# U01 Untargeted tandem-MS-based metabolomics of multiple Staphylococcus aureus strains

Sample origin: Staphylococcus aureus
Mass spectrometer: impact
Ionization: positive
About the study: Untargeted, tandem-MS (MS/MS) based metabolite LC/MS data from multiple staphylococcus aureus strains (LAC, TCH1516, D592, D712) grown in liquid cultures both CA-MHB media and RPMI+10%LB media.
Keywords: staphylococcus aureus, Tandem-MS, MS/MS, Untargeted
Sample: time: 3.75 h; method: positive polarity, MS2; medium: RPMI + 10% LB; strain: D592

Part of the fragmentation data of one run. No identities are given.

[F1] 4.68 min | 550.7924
**++++ [> 70 %]** 230.113
**+++ [30–70 %]** 337.223
**++ [10–30 %]** 155.081, 136.075, 217.133, 183.149, 365.218, 213.087, 235.144, 245.128

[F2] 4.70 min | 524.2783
**++++ [> 70 %]** 229.157, 171.148, 245.116, 425.209
**+++ [30–70 %]** 376.678, 342.177, 508.237, 455.264, 425.706, 217.134

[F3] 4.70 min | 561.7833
**++++ [> 70 %]** 136.075, 230.113
**+++ [30–70 %]** 217.130, 235.142, 337.224
**++ [10–30 %]** 155.083, 183.148, 213.087, 263.138, 252.133

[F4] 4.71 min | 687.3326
**++++ [> 70 %]** 229.154
**++ [10–30 %]** 217.081, 212.102, 534.221, 440.249, 230.156, 167.081
**+ [≤ 10 %]** 309.144, 288.117, 185.091

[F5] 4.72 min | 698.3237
**++++ [> 70 %]** 229.153
**+++ [30–70 %]** 217.080
**++ [10–30 %]** 230.158, 212.102, 555.270, 288.118, 189.087, 440.251, 462.227
**+ [≤ 10 %]** 534.217

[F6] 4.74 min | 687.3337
**++++ [> 70 %]** 229.154
**++ [10–30 %]** 217.082, 212.102, 534.220, 167.080, 440.249, 230.157
**+ [≤ 10 %]** 189.086, 309.143, 288.120

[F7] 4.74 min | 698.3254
**++++ [> 70 %]** 229.154
**+++ [30–70 %]** 217.081
**++ [10–30 %]** 230.157, 440.252, 189.086
**+ [≤ 10 %]** 590.287, 212.101, 185.091, 554.773, 183.147

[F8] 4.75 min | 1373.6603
**++++ [> 70 %]** 1373.667, 934.419
**+++ [30–70 %]** 440.250, 935.419, 229.157
**++ [10–30 %]** 534.219, 821.331, 212.102, 441.251, 553.335

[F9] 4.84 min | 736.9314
**++++ [> 70 %]** 213.123
**+++ [30–70 %]** 245.127, 360.194, 217.134
**++ [10–30 %]** 523.256, 136.074, 214.126, 263.140, 183.151
**+ [≤ 10 %]** 261.119

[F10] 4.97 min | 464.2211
**++++ [> 70 %]** 407.677
**+++ [30–70 %]** 408.174
**++ [10–30 %]** 358.144, 464.225, 408.682, 409.176, 120.081, 333.150, 136.074
**+ [≤ 10 %]** 336.151

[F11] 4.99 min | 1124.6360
**++++ [> 70 %]** 926.498, 1124.635
**+++ [30–70 %]** 781.461, 927.502, 583.324
**++ [10–30 %]** 782.464, 928.504, 584.327, 455.265, 344.181

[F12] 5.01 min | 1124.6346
**++++ [> 70 %]** 926.498, 1124.633
**+++ [30–70 %]** 781.460, 927.501, 583.324
**++ [10–30 %]** 782.464, 584.327, 928.506, 455.264
**+ [≤ 10 %]** 472.240

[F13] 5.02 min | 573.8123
**++++ [> 70 %]** 474.744
**+++ [30–70 %]** 171.148, 475.243, 342.183, 455.266, 227.101, 199.106, 217.133
**++ [10–30 %]** 199.144, 245.126

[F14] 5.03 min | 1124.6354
**++++ [> 70 %]** 926.497, 1124.634
**+++ [30–70 %]** 927.497, 781.460, 583.323
**++ [10–30 %]** 782.462, 455.266, 342.181, 928.504, 584.328

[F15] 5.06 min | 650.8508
**++++ [> 70 %]** 230.113
**+++ [30–70 %]** 201.123, 337.226
**++ [10–30 %]** 173.128, 300.192, 365.217, 183.148, 231.114, 213.085
**+ [≤ 10 %]** 594.325

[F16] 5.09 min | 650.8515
**++++ [> 70 %]** 230.112
**+++ [30–70 %]** 201.122, 337.222, 213.087, 365.219
**++ [10–30 %]** 183.145, 217.133, 173.128, 609.341, 155.082

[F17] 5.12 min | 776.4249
**++++ [> 70 %]** 245.112
**+++ [30–70 %]** 583.324
**++ [10–30 %]** 725.420, 584.332, 230.111, 197.127, 296.194, 246.115, 707.401, 395.261

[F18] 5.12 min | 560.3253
**++++ [> 70 %]** 455.262, 342.180
**+++ [30–70 %]** 344.179, 171.147, 199.106, 217.135, 245.129, 227.105, 229.117, 472.289

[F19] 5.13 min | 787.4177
**++++ [> 70 %]** 245.112, 230.111
**++ [10–30 %]** 197.125, 725.417, 583.332, 296.190, 231.113, 169.132, 246.112, 298.179

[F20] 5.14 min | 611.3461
**++++ [> 70 %]** 245.113
**+++ [30–70 %]** 197.129
**++ [10–30 %]** 583.320, 296.196, 342.181, 395.263, 455.263, 169.133, 427.268, 584.322

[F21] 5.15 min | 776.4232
**++++ [> 70 %]** 245.112
**+++ [30–70 %]** 583.325
**++ [10–30 %]** 230.113, 296.195, 725.417, 726.417, 246.118, 584.326, 455.263
**+ [≤ 10 %]** 428.215

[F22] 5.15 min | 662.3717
**++++ [> 70 %]** 245.113
**++ [10–30 %]** 583.328, 496.311, 342.178, 397.245, 298.176, 455.264, 427.270, 246.118, 197.126

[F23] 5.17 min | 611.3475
**++++ [> 70 %]** 245.113
**+++ [30–70 %]** 197.128, 296.195
**++ [10–30 %]** 342.181, 169.131, 583.323, 455.265, 395.263, 120.078, 246.121

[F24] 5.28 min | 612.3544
**++++ [> 70 %]** 199.144
**+++ [30–70 %]** 583.321, 344.181, 199.107, 245.122, 171.147, 227.102, 455.267, 342.183, 229.120

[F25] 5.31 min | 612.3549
**++++ [> 70 %]** 171.148, 199.144
**+++ [30–70 %]** 583.324, 227.101, 455.267, 344.180, 197.128, 245.125, 342.184, 199.106

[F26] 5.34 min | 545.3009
**++++ [> 70 %]** 229.154, 201.124, 173.127
**+++ [30–70 %]** 383.227, 300.190, 245.127, 286.171, 230.156, 217.133
**++ [10–30 %]** 155.080

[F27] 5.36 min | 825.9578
**++++ [> 70 %]** 344.180
**+++ [30–70 %]** 583.325, 725.417, 230.112, 227.101
**++ [10–30 %]** 707.409, 584.323, 296.197, 331.159, 345.190

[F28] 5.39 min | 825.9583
**++++ [> 70 %]** 344.180
**+++ [30–70 %]** 583.324, 725.417, 227.102
**++ [10–30 %]** 230.114, 331.160, 707.408, 455.267, 296.194, 197.128

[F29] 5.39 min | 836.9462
**++++ [> 70 %]** 230.113
**+++ [30–70 %]** 344.181, 331.160, 296.193
**++ [10–30 %]** 227.102, 725.423, 197.128, 229.116, 345.183, 395.263

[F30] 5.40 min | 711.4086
**++++ [> 70 %]** 344.180
**+++ [30–70 %]** 227.104, 199.104, 496.310, 397.242, 229.119, 298.177, 583.321
**++ [10–30 %]** 455.265, 345.186

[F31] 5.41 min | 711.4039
**++++ [> 70 %]** 344.178
**+++ [30–70 %]** 227.102, 583.323, 298.175, 199.107, 496.311, 397.244
**++ [10–30 %]** 345.182, 229.116, 342.179

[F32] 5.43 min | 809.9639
**++++ [> 70 %]** 360.193
**+++ [30–70 %]** 263.140
**++ [10–30 %]** 361.196, 200.137
**+ [≤ 10 %]** 264.144, 126.059, 638.359, 537.301, 195.107, 197.129

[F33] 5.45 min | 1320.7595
**++++ [> 70 %]** 1320.755
**+++ [30–70 %]** 926.496
**++ [10–30 %]** 977.582, 927.508, 928.497, 1025.583, 455.263, 1026.600, 583.320, 978.582

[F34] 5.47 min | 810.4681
**++++ [> 70 %]** 360.190
**+++ [30–70 %]** 263.136
**++ [10–30 %]** 361.187, 244.130
**+ [≤ 10 %]** 622.024, 638.354, 200.138, 245.116, 707.397, 808.462

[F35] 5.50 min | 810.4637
**++++ [> 70 %]** 360.193
**+++ [30–70 %]** 263.139
**++ [10–30 %]** 361.192, 200.141
**+ [≤ 10 %]** 264.141, 244.128, 296.193, 326.205, 362.204, 644.007

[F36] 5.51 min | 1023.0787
**++++ [> 70 %]** 360.192
**++ [10–30 %]** 361.193, 263.136, 653.368
**+ [≤ 10 %]** 298.178, 453.248, 654.372, 635.347, 296.204, 459.246

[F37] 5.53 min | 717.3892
**++++ [> 70 %]** 245.113
**+++ [30–70 %]** 409.208, 508.274, 455.266, 169.135, 381.212, 583.326, 310.139
**++ [10–30 %]** 246.116, 342.181

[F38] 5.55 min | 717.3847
**++++ [> 70 %]** 245.112, 409.204
**+++ [30–70 %]** 583.320, 508.277, 381.211, 455.267, 169.132
**++ [10–30 %]** 310.137, 584.320, 342.184

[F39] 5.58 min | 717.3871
**++++ [> 70 %]** 245.116
**+++ [30–70 %]** 583.322, 169.131, 409.212, 326.210, 310.137
**++ [10–30 %]** 508.273, 120.077, 472.288, 342.183

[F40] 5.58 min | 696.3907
**++++ [> 70 %]** 245.111, 200.137
**+++ [30–70 %]** 583.327, 342.178, 455.258
**++ [10–30 %]** 620.342, 638.347, 584.323, 308.202, 391.233

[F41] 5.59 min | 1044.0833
**++++ [> 70 %]** 245.113
**+++ [30–70 %]** 827.431
**++ [10–30 %]** 583.329, 828.435, 246.122, 342.178
**+ [≤ 10 %]** 373.175, 1032.625, 865.480, 455.267

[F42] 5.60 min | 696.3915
**++++ [> 70 %]** 245.113
**+++ [30–70 %]** 200.138, 583.324
**++ [10–30 %]** 342.181, 455.267, 246.117, 638.349, 427.267, 584.319
**+ [≤ 10 %]** 183.114

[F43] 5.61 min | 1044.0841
**++++ [> 70 %]** 245.112
**+++ [30–70 %]** 827.427
**++ [10–30 %]** 583.325, 828.428, 246.113, 584.329
**+ [≤ 10 %]** 342.184, 455.267, 829.434, 355.155

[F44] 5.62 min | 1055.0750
**++++ [> 70 %]** 245.113
**+++ [30–70 %]** 941.518, 941.021, 583.325, 828.438
**++ [10–30 %]** 827.431, 942.023, 344.174, 1055.081, 246.112

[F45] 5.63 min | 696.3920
**++++ [> 70 %]** 245.113
**+++ [30–70 %]** 200.138, 583.321
**++ [10–30 %]** 342.183, 455.262, 228.133, 639.358, 638.351, 427.267, 183.111

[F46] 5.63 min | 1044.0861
**++++ [> 70 %]** 245.112
**+++ [30–70 %]** 827.433
**++ [10–30 %]** 583.326, 828.437
**+ [≤ 10 %]** 1032.616, 584.323, 342.179, 455.266, 246.112, 638.345

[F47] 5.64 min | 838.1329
**++++ [> 70 %]** 245.111
**+++ [30–70 %]** 583.322
**++ [10–30 %]** 340.162, 226.117, 453.240, 584.318, 246.114, 827.431, 821.408, 342.180

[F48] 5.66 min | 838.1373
**++++ [> 70 %]** 245.113
**+++ [30–70 %]** 583.324
**++ [10–30 %]** 453.245, 342.178, 584.327, 653.365, 638.355, 246.115, 340.159, 827.423

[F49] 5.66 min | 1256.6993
**++++ [> 70 %]** 827.434, 245.113
**+++ [30–70 %]** 583.324, 653.366, 828.430
**++ [10–30 %]** 654.363, 1032.621, 584.329, 829.438, 635.365

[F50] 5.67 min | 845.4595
**++++ [> 70 %]** 245.112, 843.401
**+++ [30–70 %]** 583.337
**++ [10–30 %]** 453.250, 455.266, 246.115, 340.160, 653.360, 173.128, 827.439

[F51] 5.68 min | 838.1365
**++++ [> 70 %]** 245.112
**+++ [30–70 %]** 583.324
**++ [10–30 %]** 340.162, 827.434, 653.361, 455.265, 342.181, 453.245, 584.331, 472.294

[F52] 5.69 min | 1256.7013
**++++ [> 70 %]** 827.429, 245.114
**+++ [30–70 %]** 653.359, 828.435, 583.326
**++ [10–30 %]** 246.116, 829.430, 584.331, 654.366, 355.164

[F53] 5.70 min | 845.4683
**++++ [> 70 %]** 245.113
**+++ [30–70 %]** 843.408
**++ [10–30 %]** 653.361, 342.189, 340.159, 453.244, 583.320, 226.115, 455.268, 409.256

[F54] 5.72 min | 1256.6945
**++++ [> 70 %]** 827.429, 245.113
**+++ [30–70 %]** 828.433, 583.324, 653.360
**++ [10–30 %]** 455.265, 926.508, 636.347, 148.059, 453.248

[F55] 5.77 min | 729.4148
**++++ [> 70 %]** 200.138, 583.315
**+++ [30–70 %]** 344.179, 227.100, 229.114, 199.107, 342.185
**++ [10–30 %]** 217.130, 245.128, 638.338

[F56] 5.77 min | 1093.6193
**++++ [> 70 %]** 344.181
**+++ [30–70 %]** 926.501
**++ [10–30 %]** 927.499, 227.100, 583.320, 345.184
**+ [≤ 10 %]** 584.327, 472.253, 928.502, 1032.608

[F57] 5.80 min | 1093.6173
**++++ [> 70 %]** 344.180
**+++ [30–70 %]** 926.493
**++ [10–30 %]** 583.326, 227.102, 927.502, 345.185
**+ [≤ 10 %]** 472.242, 1032.607, 199.107, 584.324

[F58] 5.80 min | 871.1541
**++++ [> 70 %]** 344.180
**+++ [30–70 %]** 583.326, 227.103
**++ [10–30 %]** 653.361, 453.246, 340.163, 199.108, 584.327, 345.185, 342.180

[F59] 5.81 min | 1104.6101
**++++ [> 70 %]** 344.180
**+++ [30–70 %]** 926.499, 1104.610, 990.542, 991.063
**++ [10–30 %]** 200.137, 927.504, 991.554, 227.098, 583.326

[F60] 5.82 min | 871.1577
**++++ [> 70 %]** 344.179
**+++ [30–70 %]** 583.323, 227.101, 653.359
**++ [10–30 %]** 453.243, 340.161, 455.264, 345.182, 638.348, 342.180

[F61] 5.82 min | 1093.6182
**++++ [> 70 %]** 344.178
**+++ [30–70 %]** 926.494
**++ [10–30 %]** 927.505, 227.104, 583.320, 345.185, 472.235, 928.493, 584.328, 199.109

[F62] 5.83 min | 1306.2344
**++++ [> 70 %]** 344.180, 926.492
**+++ [30–70 %]** 927.494, 653.358, 583.318
**++ [10–30 %]** 345.185, 227.102, 928.494, 1032.611, 472.244

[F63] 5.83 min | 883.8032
**++++ [> 70 %]** 340.161, 226.118, 344.183
**+++ [30–70 %]** 817.108, 227.102, 173.124, 817.431, 453.246, 583.333, 454.240

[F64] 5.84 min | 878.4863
**++++ [> 70 %]** 344.180
**+++ [30–70 %]** 653.356, 583.322, 227.102
**++ [10–30 %]** 340.162, 638.349, 453.243, 345.179, 425.253, 455.259

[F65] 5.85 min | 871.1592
**++++ [> 70 %]** 344.181
**+++ [30–70 %]** 583.324, 227.102
**++ [10–30 %]** 653.364, 584.330, 455.261, 453.243, 342.179, 638.350, 199.107

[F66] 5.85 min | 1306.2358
**++++ [> 70 %]** 344.182, 926.499
**+++ [30–70 %]** 927.503, 583.321, 653.357
**++ [10–30 %]** 227.102, 928.510, 345.182, 472.240, 584.333

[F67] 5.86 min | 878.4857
**++++ [> 70 %]** 344.181
**+++ [30–70 %]** 453.243, 340.162, 227.101, 583.320
**++ [10–30 %]** 638.345, 199.108, 345.180, 653.356, 584.320

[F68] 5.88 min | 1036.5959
**++++ [> 70 %]** 344.178
**+++ [30–70 %]** 926.490
**++ [10–30 %]** 583.322, 927.504, 345.176, 455.260, 199.106, 326.168, 584.322
**+ [≤ 10 %]** 342.175

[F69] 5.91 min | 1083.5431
**++++ [> 70 %]** 1083.546
**++ [10–30 %]** 1055.557, 1056.563, 719.354
**+ [≤ 10 %]** 344.177, 583.319, 365.214, 839.419, 187.112, 609.337

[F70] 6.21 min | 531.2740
**++++ [> 70 %]** 119.085
**++ [10–30 %]** 135.080, 120.088
**+ [≤ 10 %]** 263.126, 133.063, 107.085, 264.133, 145.102, 136.082, 531.275

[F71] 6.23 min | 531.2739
**++++ [> 70 %]** 119.086
**+++ [30–70 %]** 135.079
**++ [10–30 %]** 133.066
**+ [≤ 10 %]** 263.133, 129.058, 107.082, 264.129, 151.079, 145.108, 399.023

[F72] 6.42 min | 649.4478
**++++ [> 70 %]** 649.450
**+ [≤ 10 %]** 647.422, 529.754, 178.117, 443.310, 163.113, 244.128, 352.279, 132.103, 414.311

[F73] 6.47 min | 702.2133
**++++ [> 70 %]** 355.070
**+++ [30–70 %]** 223.062, 356.071, 299.061, 359.029
**++ [10–30 %]** 341.018, 371.101, 429.086, 285.008, 225.041

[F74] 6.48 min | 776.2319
**++++ [> 70 %]** 355.069
**+++ [30–70 %]** 356.069, 223.062, 299.059, 429.088
**++ [10–30 %]** 359.027, 371.102, 341.017, 357.063, 285.010

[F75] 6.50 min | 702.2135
**++++ [> 70 %]** 355.069
**+++ [30–70 %]** 299.060, 223.063, 359.027
**++ [10–30 %]** 356.070, 371.100, 341.019, 429.090, 285.012, 281.050

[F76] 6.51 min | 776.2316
**++++ [> 70 %]** 355.069
**+++ [30–70 %]** 359.024, 299.061, 371.099
**++ [10–30 %]** 356.067, 223.062, 341.016, 429.090, 285.009, 281.050

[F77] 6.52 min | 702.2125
**++++ [> 70 %]** 355.069
**+++ [30–70 %]** 299.060, 223.062, 359.026, 356.071, 285.008, 341.014
**++ [10–30 %]** 357.066, 429.089, 281.050

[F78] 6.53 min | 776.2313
**++++ [> 70 %]** 355.069
**+++ [30–70 %]** 299.062, 356.071
**++ [10–30 %]** 223.062, 371.102, 359.025, 341.017, 429.088, 281.052, 297.083

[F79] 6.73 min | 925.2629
**++++ [> 70 %]** 355.069
**+++ [30–70 %]** 371.102
**++ [10–30 %]** 429.084, 356.069, 299.063, 445.125, 223.063, 359.027, 281.052, 300.065

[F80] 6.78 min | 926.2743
**++++ [> 70 %]** 355.070
**++ [10–30 %]** 357.068, 429.090, 299.062, 356.070, 371.100, 359.030, 341.019, 372.097, 223.062

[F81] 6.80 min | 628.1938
**++++ [> 70 %]** 355.068
**+++ [30–70 %]** 223.061, 299.060, 356.068, 285.008
**++ [10–30 %]** 225.044, 371.101, 266.998, 281.049, 359.027

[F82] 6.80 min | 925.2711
**++++ [> 70 %]** 355.069
**+++ [30–70 %]** 371.100, 429.089, 356.068
**++ [10–30 %]** 299.061, 359.028, 223.064, 357.066, 341.014, 445.119

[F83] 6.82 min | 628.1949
**++++ [> 70 %]** 355.068
**+++ [30–70 %]** 223.063, 299.060, 285.008
**++ [10–30 %]** 225.042, 356.068, 266.999, 281.050, 357.067, 341.017

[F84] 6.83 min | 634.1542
**++++ [> 70 %]** 634.146
**+++ [30–70 %]** 357.067, 358.067
**++ [10–30 %]** 299.057, 287.004, 223.062, 302.058, 225.054, 355.066, 227.048

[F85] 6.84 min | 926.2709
**++++ [> 70 %]** 355.068
**+++ [30–70 %]** 371.102, 299.058, 359.030, 429.089
**++ [10–30 %]** 356.071, 223.063, 341.019, 445.118, 430.085

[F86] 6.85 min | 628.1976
**++++ [> 70 %]** 355.067
**+++ [30–70 %]** 285.008, 223.062
**++ [10–30 %]** 356.071, 299.058, 225.042, 267.000, 357.065, 371.103, 281.049

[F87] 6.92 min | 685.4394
**++++ [> 70 %]** 685.442
**++ [10–30 %]** 355.073, 359.032
**+ [≤ 10 %]** 253.203, 360.023, 355.100, 162.057, 560.508, 237.106, 341.014

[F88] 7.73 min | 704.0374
**++++ [> 70 %]** 644.012
**++ [10–30 %]** 602.034
**+ [≤ 10 %]** 645.018, 643.902, 380.980, 382.916, 202.945, 182.990, 330.924, 270.912

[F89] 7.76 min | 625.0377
**++++ [> 70 %]** 622.029
**+++ [30–70 %]** 623.033
**++ [10–30 %]** 540.006
**+ [≤ 10 %]** 477.988, 558.016, 393.970, 475.992, 541.008, 413.976, 455.988

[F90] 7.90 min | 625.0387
**++++ [> 70 %]** 622.029
**+++ [30–70 %]** 623.032
**++ [10–30 %]** 540.005
**+ [≤ 10 %]** 477.988, 558.017, 541.007, 475.994, 393.968, 455.987

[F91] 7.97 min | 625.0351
**++++ [> 70 %]** 622.031
**+++ [30–70 %]** 623.034
**++ [10–30 %]** 540.008
**+ [≤ 10 %]** 477.990, 558.018, 541.011, 475.993, 393.969, 415.973, 455.987

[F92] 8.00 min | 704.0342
**++++ [> 70 %]** 644.005
**++ [10–30 %]** 645.018
**+ [≤ 10 %]** 80.958, 602.017, 550.851, 586.931, 646.005, 394.959, 562.893, 164.924

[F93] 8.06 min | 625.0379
**++++ [> 70 %]** 622.029
**+++ [30–70 %]** 623.031
**++ [10–30 %]** 540.006
**+ [≤ 10 %]** 477.990, 558.014, 541.010, 393.971, 475.992, 455.990, 413.975

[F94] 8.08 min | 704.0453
**++++ [> 70 %]** 644.007
**++ [10–30 %]** 645.017, 602.022
**+ [≤ 10 %]** 559.942, 485.836, 313.037, 331.960, 446.823, 623.018, 399.977

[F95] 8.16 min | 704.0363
**++++ [> 70 %]** 644.017
**++ [10–30 %]** 602.026, 645.020
**+ [≤ 10 %]** 643.939, 86.093, 417.859, 589.073, 523.979, 685.973, 644.646

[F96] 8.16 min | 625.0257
**++++ [> 70 %]** 622.029
**+++ [30–70 %]** 623.032
**++ [10–30 %]** 540.006
**+ [≤ 10 %]** 477.989, 558.016, 541.006, 393.970, 475.993, 455.989, 415.971

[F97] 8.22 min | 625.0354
**++++ [> 70 %]** 622.028
**+++ [30–70 %]** 623.031
**++ [10–30 %]** 540.005
**+ [≤ 10 %]** 477.988, 558.016, 541.005, 475.993, 393.968, 413.976, 331.952

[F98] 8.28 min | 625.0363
**++++ [> 70 %]** 622.030
**+++ [30–70 %]** 623.032
**++ [10–30 %]** 540.007
**+ [≤ 10 %]** 558.015, 477.989, 475.991, 541.009, 393.969, 455.985, 415.970

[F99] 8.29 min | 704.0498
**++++ [> 70 %]** 644.013
**++ [10–30 %]** 645.015, 602.032
**+ [≤ 10 %]** 646.009, 560.923, 246.980, 401.077, 622.016, 361.948, 452.869

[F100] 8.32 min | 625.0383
**++++ [> 70 %]** 622.028
**+++ [30–70 %]** 623.032
**++ [10–30 %]** 540.007
**+ [≤ 10 %]** 558.016, 477.989, 393.969, 475.994, 541.010, 455.987, 413.976

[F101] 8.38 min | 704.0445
**++++ [> 70 %]** 644.007
**++ [10–30 %]** 645.019
**+ [≤ 10 %]** 602.016, 479.339, 442.879, 438.530, 502.831, 582.004, 545.118, 444.777

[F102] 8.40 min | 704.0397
**++++ [> 70 %]** 644.014
**++ [10–30 %]** 645.023, 602.026
**+ [≤ 10 %]** 250.816, 322.976, 382.900, 344.895, 646.017, 155.065

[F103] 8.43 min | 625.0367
**++++ [> 70 %]** 622.028
**+++ [30–70 %]** 623.032
**++ [10–30 %]** 540.006
**+ [≤ 10 %]** 477.991, 558.016, 475.996, 541.006, 393.972, 455.988, 413.978

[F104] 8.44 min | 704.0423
**++++ [> 70 %]** 644.013
**++ [10–30 %]** 645.023, 602.018, 376.873
**+ [≤ 10 %]** 517.783, 580.044, 504.883, 534.966, 586.961, 313.899

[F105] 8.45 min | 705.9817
**++++ [> 70 %]** 644.008
**++ [10–30 %]** 705.990, 645.033
**+ [≤ 10 %]** 413.983, 602.023, 624.817, 405.139, 646.027, 399.011

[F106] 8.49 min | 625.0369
**++++ [> 70 %]** 622.029
**+++ [30–70 %]** 623.033
**++ [10–30 %]** 540.006
**+ [≤ 10 %]** 477.989, 558.016, 541.010, 393.971, 475.994, 455.986, 413.976

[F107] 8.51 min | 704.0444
**++++ [> 70 %]** 644.010
**++ [10–30 %]** 602.020
**+ [≤ 10 %]** 644.985, 622.013, 645.040, 334.863, 479.232, 390.368, 342.934, 685.985

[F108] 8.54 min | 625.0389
**++++ [> 70 %]** 622.030
**+++ [30–70 %]** 623.033
**++ [10–30 %]** 540.006
**+ [≤ 10 %]** 477.991, 558.018, 393.970, 541.013, 475.994, 455.990, 331.955

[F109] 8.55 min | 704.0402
**++++ [> 70 %]** 644.012
**++ [10–30 %]** 645.011
**+ [≤ 10 %]** 84.082, 602.050, 645.091, 450.986, 300.923, 503.908, 599.960, 600.883

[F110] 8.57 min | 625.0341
**++++ [> 70 %]** 622.029
**+++ [30–70 %]** 623.032
**++ [10–30 %]** 540.006
**+ [≤ 10 %]** 477.990, 558.016, 541.010, 475.995, 393.972, 455.988

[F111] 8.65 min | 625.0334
**++++ [> 70 %]** 622.028
**+++ [30–70 %]** 623.031
**++ [10–30 %]** 540.006
**+ [≤ 10 %]** 477.988, 558.018, 393.970, 475.993, 541.009, 455.991

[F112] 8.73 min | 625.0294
**++++ [> 70 %]** 622.029
**+++ [30–70 %]** 623.032
**++ [10–30 %]** 540.006
**+ [≤ 10 %]** 477.990, 558.017, 475.991, 393.970, 455.989, 541.010, 415.970

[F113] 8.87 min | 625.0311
**++++ [> 70 %]** 622.028
**+++ [30–70 %]** 623.031
**++ [10–30 %]** 540.005
**+ [≤ 10 %]** 477.985, 558.016, 393.970, 541.009, 475.994, 455.985, 413.977

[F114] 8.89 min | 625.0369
**++++ [> 70 %]** 622.027
**+++ [30–70 %]** 623.029
**++ [10–30 %]** 540.004
**+ [≤ 10 %]** 477.988, 558.014, 393.972, 541.006, 455.987, 475.990, 413.974

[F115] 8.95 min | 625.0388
**++++ [> 70 %]** 622.029
**+++ [30–70 %]** 623.032
**++ [10–30 %]** 540.007
**+ [≤ 10 %]** 477.988, 558.018, 393.970, 475.993, 541.009, 455.988, 413.977

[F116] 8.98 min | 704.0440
**++++ [> 70 %]** 644.013
**++ [10–30 %]** 602.030
**+ [≤ 10 %]** 582.026, 645.059, 645.012, 468.775, 266.955, 678.016, 268.958, 480.848
